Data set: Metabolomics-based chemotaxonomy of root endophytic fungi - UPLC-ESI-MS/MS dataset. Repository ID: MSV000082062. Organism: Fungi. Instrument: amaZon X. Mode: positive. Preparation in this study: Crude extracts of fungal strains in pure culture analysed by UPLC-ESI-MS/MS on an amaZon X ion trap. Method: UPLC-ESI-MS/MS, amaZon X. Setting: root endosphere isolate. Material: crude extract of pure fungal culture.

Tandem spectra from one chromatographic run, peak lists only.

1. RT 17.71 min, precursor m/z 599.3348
597.4657: 51
597.0251: 67
582.4428: 53
582.2809: 45
581.3401: 100
579.3722: 47
555.2375: 99
551.5398: 76
511.2091: 49
343.1457: 48

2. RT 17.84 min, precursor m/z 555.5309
539.2643: 34
538.3652: 21
537.3787: 79
536.4185: 100
513.3849: 21
513.2159: 35
511.2649: 42
510.4259: 20
371.1910: 26
327.1486: 25

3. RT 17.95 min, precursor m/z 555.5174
539.0624: 18
537.9557: 17
537.4298: 89
536.5090: 100
533.5357: 19
515.2141: 24
514.1541: 23
513.1862: 44
511.1555: 35
371.1919: 44

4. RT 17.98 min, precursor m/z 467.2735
464.8945: 48
451.2455: 92
449.2130: 94
448.2148: 49
427.1683: 46
425.1221: 47
421.3573: 63
355.0312: 43
311.1246: 46
283.0908: 100

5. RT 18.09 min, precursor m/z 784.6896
782.4667: 58
766.4189: 58
765.2144: 100
742.4710: 67
739.3694: 64
707.5880: 67
684.5359: 48
645.2408: 53
522.4594: 49
443.1308: 51

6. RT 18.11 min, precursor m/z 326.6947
317.0843: 8
309.2054: 11
307.0738: 13
301.8998: 11
281.0228: 10
255.0218: 9
223.1155: 11
186.2148: 100
185.8345: 11
184.1704: 8

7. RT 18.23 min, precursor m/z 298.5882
281.1543: 68
280.7122: 45
279.1838: 79
266.0845: 42
257.2426: 57
254.0814: 51
224.9663: 46
183.0890: 81
155.0842: 100
131.1154: 71

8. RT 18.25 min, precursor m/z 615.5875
598.4204: 25
597.4491: 100
561.4067: 14
541.5781: 16
541.3192: 15
534.2689: 13
517.2704: 12
503.3548: 14
343.0963: 14
339.2474: 27

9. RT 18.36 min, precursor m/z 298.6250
280.2355: 100
279.9900: 46
277.2343: 98
268.9197: 66
252.8630: 45
211.1471: 62
198.9282: 66
190.9293: 38
171.9280: 48
134.9905: 71

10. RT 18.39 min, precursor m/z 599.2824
582.1453: 28
581.0812: 60
575.7701: 36
566.5149: 26
558.1679: 56
555.1702: 100
539.0560: 27
511.1761: 35
501.7115: 27
371.2435: 28

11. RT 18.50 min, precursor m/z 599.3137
589.5849: 63
577.0109: 88
567.1932: 58
556.1937: 57
555.1022: 100
552.7404: 75
537.1423: 67
523.6506: 60
520.3090: 78
433.7720: 61

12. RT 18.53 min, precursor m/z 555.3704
523.9135: 15
511.2050: 26
510.7067: 17
496.1258: 16
494.7005: 14
477.2748: 31
476.2183: 20
475.2364: 100
474.2396: 19
455.1480: 19

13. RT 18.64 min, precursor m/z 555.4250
530.8167: 21
511.2301: 44
492.2323: 27
477.2500: 25
475.3610: 30
475.1853: 100
474.2403: 66
472.0354: 21
372.2119: 32
362.9086: 22

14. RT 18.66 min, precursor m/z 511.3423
494.0563: 100
493.0774: 82
492.1190: 55
491.2969: 93
486.1299: 67
482.8108: 59
480.8072: 64
475.2961: 62
475.0380: 51
357.8687: 60

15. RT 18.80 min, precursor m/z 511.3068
502.8941: 82
493.9871: 65
493.7423: 80
493.2247: 69
492.8705: 83
491.8148: 61
461.2563: 76
438.1340: 60
432.8952: 58
199.1238: 100

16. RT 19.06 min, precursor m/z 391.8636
368.7408: 21
323.1887: 19
291.0844: 20
269.2246: 29
268.0766: 81
267.1247: 30
183.0458: 20
166.9548: 69
149.1216: 25
148.9497: 100

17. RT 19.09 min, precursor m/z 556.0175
543.8969: 69
538.3516: 100
514.1467: 44
509.8398: 61
498.8029: 53
456.6781: 45
421.4648: 49
375.1160: 55
299.2091: 43
269.9593: 83

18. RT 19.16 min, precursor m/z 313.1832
293.2738: 71
281.2095: 68
267.2404: 54
258.1468: 61
239.1358: 88
226.0840: 71
225.0813: 72
206.0531: 56
181.0893: 100
145.0844: 76

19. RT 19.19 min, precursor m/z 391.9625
390.2431: 29
344.7718: 38
335.2299: 34
323.1128: 34
278.7660: 37
268.2400: 100
267.0775: 29
263.1804: 28
211.1557: 63
149.0703: 86

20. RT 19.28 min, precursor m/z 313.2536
311.7094: 62
294.9912: 52
267.2653: 52
257.0812: 83
228.1715: 53
187.2403: 51
185.0534: 46
157.1468: 53
135.0844: 70
109.0619: 100

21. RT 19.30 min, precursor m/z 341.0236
331.1156: 46
324.9905: 50
323.1239: 39
320.9846: 69
320.3033: 47
295.8657: 100
285.3160: 41
265.0844: 49
191.1472: 57
163.0843: 53
